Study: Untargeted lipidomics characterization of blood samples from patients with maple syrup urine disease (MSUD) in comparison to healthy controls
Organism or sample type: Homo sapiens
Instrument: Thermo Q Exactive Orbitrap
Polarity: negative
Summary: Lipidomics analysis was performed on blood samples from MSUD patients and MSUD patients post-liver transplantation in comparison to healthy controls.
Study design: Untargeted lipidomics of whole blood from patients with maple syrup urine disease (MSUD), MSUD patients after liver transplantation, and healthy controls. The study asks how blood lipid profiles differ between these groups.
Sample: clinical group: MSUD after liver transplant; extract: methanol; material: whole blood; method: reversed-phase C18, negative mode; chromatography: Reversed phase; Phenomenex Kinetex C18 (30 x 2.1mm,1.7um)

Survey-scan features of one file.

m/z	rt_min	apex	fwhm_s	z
166.086	3.91	5.6e4	35	-
343.212	3.91	5.4e4	21	-
1183.948	3.91	5.4e4	6	1
153.091	3.91	4.6e4	16	-
225.113	3.91	4.5e4	55	-
301.166	3.91	4.2e4	31	-
255.124	3.91	4.2e4	26	-
245.139	3.91	4.0e4	17	-
317.125	3.91	3.9e4	24	-
331.140	3.91	3.9e4	61	-
285.135	3.91	3.9e4	24	-
431.229	3.91	3.7e4	16	-
331.176	3.91	3.7e4	48	-
299.099	3.91	3.7e4	9	-
259.082	3.91	3.4e4	20	-
445.240	3.91	3.2e4	9	-
215.165	3.91	3.2e4	11	-
229.071	3.91	3.1e4	14	-
239.129	3.91	2.9e4	5	-
303.109	3.91	2.8e4	16	-
299.187	3.91	2.7e4	10	-
946.771	3.91	1.5e5	3	1
165.836	3.91	1.2e5	11	-
972.896	3.91	1.1e5	3	1
288.031	3.91	9.3e4	58	-
213.076	3.91	6.7e4	30	-
417.211	3.91	6.6e4	61	-
946.878	3.91	5.8e4	5	-
1197.964	3.91	4.9e4	5	-
447.134	3.91	4.3e4	60	-
299.259	3.91	3.8e4	62	-
193.853	3.91	3.7e4	15	-
267.144	3.91	3.4e4	47	-
375.166	3.91	3.4e4	9	-
168.831	3.91	3.2e4	8	-
481.302	3.91	2.9e4	30	-
271.155	3.91	2.6e4	5	-
312.299	3.91	2.5e4	20	-
194.049	3.92	5.3e4	58	-
498.171	3.92	3.9e4	60	-
345.156	3.92	3.6e4	32	-
241.144	3.92	3.4e4	40	-
143.867	3.92	3.2e4	18	-
236.977	3.92	3.0e4	30	-
347.135	3.92	3.0e4	6	-
309.174	3.93	1.3e5	59	-
309.153	3.93	7.7e4	62	-
291.200	3.93	4.1e4	35	-
793.535	3.93	3.2e4	12	-
198.113	3.93	2.5e4	7	-
257.240	3.94	1.1e5	70	-
675.187	3.94	7.6e4	28	-
948.786	3.94	7.6e4	3	-
182.929	3.94	7.1e4	16	-
328.184	3.94	5.6e4	58	-
255.247	3.94	4.8e4	29	-
819.551	3.94	4.8e4	29	-
821.569	3.94	4.5e4	27	-
820.559	3.94	4.1e4	28	-
467.411	3.94	3.4e4	62	-
665.356	3.94	3.3e4	49	-
585.365	3.94	3.2e4	35	-
255.088	3.94	3.0e4	34	-
203.999	3.94	3.0e4	14	-
283.281	3.94	2.7e4	8	-
189.861	3.95	1.1e5	18	-
922.773	3.95	1.0e5	2	1
353.201	3.95	8.7e4	62	-
337.185	3.95	7.7e4	60	-
337.206	3.95	5.2e4	61	-
341.270	3.95	5.2e4	54	-
361.278	3.95	3.2e4	29	-
443.302	3.95	2.9e4	8	-
341.223	3.95	2.6e4	4	-
772.529	3.95	2.5e4	7	-
788.548	3.95	2.5e4	25	-
843.659	3.95	2.4e4	4	-
497.168	3.96	1.1e5	64	-
323.169	3.96	9.5e4	63	-
221.121	3.96	5.9e4	60	-
353.217	3.96	5.7e4	57	-
792.529	3.96	5.6e4	17	-
255.219	3.96	4.9e4	65	-
794.547	3.96	4.0e4	19	1
549.423	3.96	3.3e4	27	-
599.380	3.96	2.5e4	2	-
162.061	3.96	3.7e4	60	-
667.516	3.96	3.2e4	46	-
651.376	3.96	3.2e4	9	-
160.973	3.96	2.8e4	26	-
227.015	3.96	2.7e4	48	-
446.171	3.96	2.5e4	4	-
225.186	3.96	2.2e4	12	-
313.175	3.97	1.3e5	62	-
216.880	3.97	9.5e4	19	-
191.858	3.97	7.6e4	17	-
277.184	3.97	6.4e4	63	-
211.133	3.97	5.1e4	75	-
218.876	3.97	4.4e4	58	-
147.789	3.97	4.0e4	61	-
321.211	3.97	3.8e4	60	-
875.671	3.97	3.5e4	12	-
764.557	3.97	3.2e4	19	-
136.057	3.97	3.0e4	58	-
385.102	3.97	2.9e4	45	-
381.232	3.97	2.9e4	21	-
409.146	3.97	2.6e4	47	-
310.178	3.97	2.5e4	22	-
223.082	3.97	2.4e4	20	-
555.221	3.97	2.3e4	6	-
557.333	3.97	2.3e4	9	-
370.305	3.97	2.1e4	4	-
239.159	3.97	1.8e4	3	-
365.164	3.98	8.0e4	65	-
136.890	3.98	6.5e4	23	-
383.317	3.98	5.9e4	62	-
737.539	3.98	5.3e4	27	-
650.140	3.98	4.7e4	31	-
279.164	3.98	4.6e4	61	-
136.076	3.98	3.8e4	41	-
311.188	3.98	3.6e4	59	-
294.183	3.98	3.6e4	58	-
161.913	3.98	3.3e4	21	-
637.361	3.98	3.1e4	8	-
425.110	3.98	2.9e4	27	-
595.542	3.98	2.7e4	20	-
297.047	3.98	2.7e4	8	-
423.421	3.98	2.2e4	32	-
695.414	3.98	2.2e4	10	-
270.168	3.98	2.0e4	45	-
367.215	3.99	2.9e4	50	-
623.574	3.99	2.6e4	13	-
411.094	3.99	2.0e4	2	-
404.267	4.01	3.1e4	41	-
428.874	4.01	2.0e4	6	-
475.382	4.01	1.8e4	3	-
387.203	4.02	2.1e4	4	-
391.306	4.02	1.2e5	48	-
375.167	4.02	2.5e4	9	-
253.145	4.02	2.3e4	6	-
445.371	4.02	2.1e4	4	-
397.333	4.03	9.5e4	67	-
403.264	4.03	9.2e4	62	-
314.168	4.03	5.6e4	62	-
461.333	4.03	3.8e4	46	-
283.248	4.03	3.2e4	60	-
691.520	4.03	3.1e4	38	-
367.232	4.03	2.8e4	11	-
339.183	4.03	2.7e4	41	-
954.861	4.03	2.2e4	10	-
247.119	4.03	2.1e4	5	-
430.871	4.03	1.7e4	3	-
403.325	4.03	3.8e4	24	-
426.368	4.03	3.1e4	27	-
429.286	4.03	2.5e4	13	-
399.117	4.03	2.1e4	4	-
745.559	4.04	2.3e4	7	-
495.442	4.04	2.0e4	9	-
205.159	4.05	5.3e4	38	-
295.207	4.05	4.7e4	36	-
534.355	4.05	2.8e4	8	-
953.859	4.05	2.7e4	16	-
741.528	4.05	2.2e4	3	-
324.172	4.05	2.1e4	9	-
459.226	4.05	1.9e4	7	-
774.637	4.05	1.9e4	5	-
681.531	4.06	3.1e4	44	-
236.078	4.07	1.7e5	83	-
453.395	4.07	5.8e4	65	-
411.348	4.07	5.6e4	62	-
417.341	4.07	3.9e4	47	-
450.297	4.07	3.5e4	31	-
642.575	4.07	2.9e4	32	-
500.978	4.07	2.9e4	4	-
311.184	4.07	2.7e4	4	-
299.187	4.07	2.2e4	4	-
339.221	4.07	2.1e4	15	-
313.192	4.07	2.0e4	7	-
669.459	4.07	1.8e4	4	-
759.499	4.07	2.6e4	42	-
239.129	4.07	2.6e4	45	-
135.893	4.07	2.3e4	20	-
225.025	4.07	1.6e4	6	-
353.343	4.09	4.0e4	46	-
651.142	4.09	2.0e4	4	-
520.352	4.10	4.0e4	47	-
535.359	4.11	2.7e4	24	-
311.154	4.11	2.6e4	4	-
271.155	4.11	2.0e4	3	-
247.119	4.11	1.9e4	4	-
557.334	4.11	1.7e4	5	-
585.529	4.12	1.1e5	27	1
614.564	4.12	3.7e4	25	-
399.117	4.12	2.4e4	37	-
303.145	4.12	2.2e4	9	-
277.217	4.12	2.0e4	5	-
167.833	4.12	1.8e4	3	-
717.614	4.12	2.8e4	34	-
595.376	4.12	2.2e4	20	-
443.302	4.12	2.2e4	9	-
700.482	4.13	3.2e4	42	-
473.218	4.14	4.4e4	43	-
210.949	4.14	4.2e4	45	-
625.400	4.15	1.9e4	3	-
297.047	4.15	1.8e4	2	-
132.867	4.15	2.1e4	8	-
704.568	4.15	1.6e4	3	-
418.974	4.16	2.4e4	7	-
439.125	4.16	2.3e4	2	-
901.737	4.16	1.8e4	4	-
155.910	4.16	1.7e4	7	-
651.376	4.17	2.5e4	29	-
197.081	4.17	2.3e4	43	-
1405.950	4.17	2.3e4	2	-
200.092	4.17	2.2e4	8	-
421.227	4.17	2.0e4	2	-
204.000	4.17	2.0e4	7	-
613.396	4.17	1.9e4	2	-
172.141	4.17	1.5e4	4	-
793.535	4.17	2.0e4	3	-
299.114	4.18	2.3e4	4	-
729.626	4.18	2.1e4	19	-
411.166	4.18	2.0e4	5	-
709.430	4.18	1.9e4	9	-
329.197	4.18	1.6e4	9	-
191.983	4.18	1.6e4	4	-
613.560	4.19	7.2e4	29	-
211.946	4.19	4.7e4	45	-
536.407	4.19	3.1e4	31	-
519.390	4.19	2.9e4	25	-
561.438	4.19	2.7e4	17	-
297.171	4.19	2.2e4	4	-
483.152	4.19	2.1e4	4	-
290.969	4.19	2.1e4	35	-
219.087	4.19	1.7e4	3	-
365.266	4.19	1.4e5	65	-
341.174	4.19	3.6e4	28	-
677.552	4.19	3.4e4	33	-
495.304	4.19	3.2e4	47	-
411.094	4.19	2.9e4	38	-
674.219	4.19	2.7e4	37	-
841.579	4.19	2.4e4	14	-
338.240	4.19	2.2e4	12	-
838.560	4.19	2.1e4	6	-
534.354	4.19	2.1e4	5	-
669.459	4.19	2.0e4	5	-
357.193	4.19	1.8e4	5	-
283.155	4.19	1.8e4	10	-
283.029	4.19	1.7e4	7	-
185.111	4.20	2.6e4	24	-
240.969	4.20	2.0e4	13	-
475.383	4.20	2.0e4	3	-
394.175	4.20	1.9e4	3	-
651.143	4.20	1.6e4	3	-
214.153	4.20	1.6e4	4	-
511.358	4.21	5.6e4	29	-
367.262	4.21	4.4e4	39	-
445.241	4.21	2.5e4	8	-
367.232	4.21	2.3e4	8	-
571.349	4.21	2.0e4	3	-
283.119	4.21	1.9e4	13	-
739.511	4.22	2.5e4	8	-
510.365	4.23	4.8e4	39	-
426.187	4.23	1.9e4	3	-
225.186	4.23	1.9e4	9	-
613.396	4.23	1.8e4	3	-
330.292	4.23	4.5e4	24	-
128.034	4.23	2.0e4	4	-
340.330	4.23	1.8e4	6	-
539.326	4.24	1.9e4	6	-
509.362	4.25	1.3e5	66	-
366.270	4.25	3.3e4	59	-
389.182	4.25	2.1e4	30	-
315.254	4.25	2.0e4	4	-
203.999	4.25	1.9e4	9	-
239.159	4.25	1.9e4	12	-
763.511	4.26	1.8e4	4	-
307.194	4.27	6.2e4	76	-
233.103	4.27	1.7e4	3	-
868.607	4.28	2.5e4	6	-
167.070	4.28	2.3e4	16	-
299.099	4.28	2.2e4	12	-
619.483	4.28	2.1e4	11	-
300.153	4.28	1.8e4	6	-
275.150	4.28	1.7e4	3	-
298.247	4.28	1.7e4	4	-
287.187	4.28	1.7e4	6	-
723.519	4.28	1.6e4	4	-
245.067	4.28	1.6e4	6	-
408.191	4.28	1.5e4	4	-
313.130	4.29	1.9e4	23	-
843.594	4.30	2.1e4	6	-
200.092	4.30	1.8e4	8	-
239.202	4.30	1.7e4	4	-
555.221	4.31	2.2e4	12	-
435.203	4.31	1.5e4	9	-
679.550	4.31	2.8e4	47	-
709.430	4.31	1.8e4	5	-
534.354	4.32	1.8e4	6	-
397.245	4.32	1.6e4	3	-
219.087	4.33	2.1e4	17	-
143.867	4.33	2.0e4	6	-
557.333	4.33	1.9e4	17	-
343.140	4.33	1.8e4	3	-
310.178	4.34	1.8e4	7	-
341.223	4.36	1.8e4	7	-
370.131	4.37	2.3e4	28	-
613.396	4.37	2.3e4	5	-
746.987	4.37	2.2e4	13	-
704.569	4.37	2.2e4	11	-
247.119	4.37	2.0e4	7	-
261.134	4.37	1.9e4	28	-
403.000	4.37	9.1e4	22	-
567.006	4.37	7.6e4	17	-
469.029	4.37	7.5e4	29	-
485.004	4.37	7.4e4	23	-
320.997	4.37	5.3e4	27	-
649.010	4.37	4.5e4	16	-
500.978	4.37	3.7e4	15	-
412.120	4.37	2.9e4	44	-
418.974	4.37	2.7e4	31	-
426.136	4.37	2.7e4	33	-
281.187	4.37	2.6e4	25	-
595.542	4.37	2.5e4	24	-
443.302	4.37	2.2e4	6	-
312.299	4.37	2.2e4	25	-
299.187	4.37	1.9e4	12	-
653.536	4.37	1.9e4	8	-
495.442	4.37	1.8e4	3	-
195.150	4.37	1.7e4	6	-
313.192	4.37	1.7e4	3	-
195.138	4.37	1.4e4	5	-
383.144	4.38	9.7e4	47	-
397.160	4.38	6.0e4	48	-
582.981	4.38	4.4e4	17	-
299.159	4.38	3.4e4	58	-
311.154	4.38	2.7e4	17	-
623.574	4.38	2.6e4	18	-
268.156	4.38	2.4e4	41	-
398.336	4.38	2.2e4	25	-
229.072	4.38	2.2e4	40	-
253.145	4.38	2.1e4	27	-
868.607	4.38	2.0e4	7	-
373.187	4.38	2.0e4	9	-
779.579	4.38	1.9e4	2	-
339.221	4.38	1.9e4	12	-
239.159	4.38	1.8e4	15	-
327.233	4.38	1.8e4	5	-
179.074	4.38	1.7e4	3	-
182.988	4.38	1.7e4	5	-
440.152	4.38	1.6e4	7	-
421.226	4.38	1.4e4	4	-
199.061	4.39	2.4e4	29	-
788.546	4.39	2.3e4	5	-
299.114	4.39	1.7e4	6	-
275.150	4.40	2.1e4	16	-
297.171	4.40	1.8e4	22	-
233.103	4.40	1.7e4	4	-
357.156	4.40	1.7e4	5	-
255.246	4.41	3.0e4	10	-
695.414	4.41	2.5e4	30	-
275.114	4.41	2.2e4	4	-
426.368	4.41	2.1e4	20	-
777.564	4.41	1.7e4	3	-
485.349	4.41	1.7e4	5	-
130.058	4.41	1.6e4	6	-
259.155	4.41	1.9e4	15	-
128.034	4.41	1.5e4	3	-
298.247	4.42	1.9e4	18	-
143.990	4.42	1.9e4	3	-
836.545	4.43	2.6e4	7	-
297.047	4.43	2.1e4	34	-
428.874	4.45	1.7e4	15	-
371.124	4.45	3.5e4	46	-
664.984	4.45	3.2e4	26	-
132.867	4.45	2.9e4	27	-
1305.953	4.45	2.2e4	9	-
443.302	4.45	2.1e4	17	-
794.546	4.45	2.1e4	5	-
324.172	4.45	2.0e4	14	-
339.219	4.45	1.9e4	13	-
214.153	4.45	1.8e4	7	-
300.153	4.45	1.8e4	4	-
343.140	4.45	1.7e4	3	-
669.459	4.45	1.6e4	4	-
411.166	4.46	2.7e4	25	-
399.155	4.46	2.2e4	30	-
248.080	4.46	2.1e4	4	-
200.092	4.46	1.8e4	11	-
151.039	4.46	1.6e4	12	-
164.071	4.46	1.5e4	5	-
282.171	4.46	1.5e4	4	-
384.147	4.47	2.4e4	15	-
765.528	4.47	1.6e4	5	-
1405.948	4.47	2.6e4	11	-
381.231	4.47	2.5e4	22	-
709.430	4.47	2.3e4	10	-
397.245	4.47	1.9e4	8	-
388.030	4.47	1.8e4	6	-
714.508	4.47	1.7e4	7	-
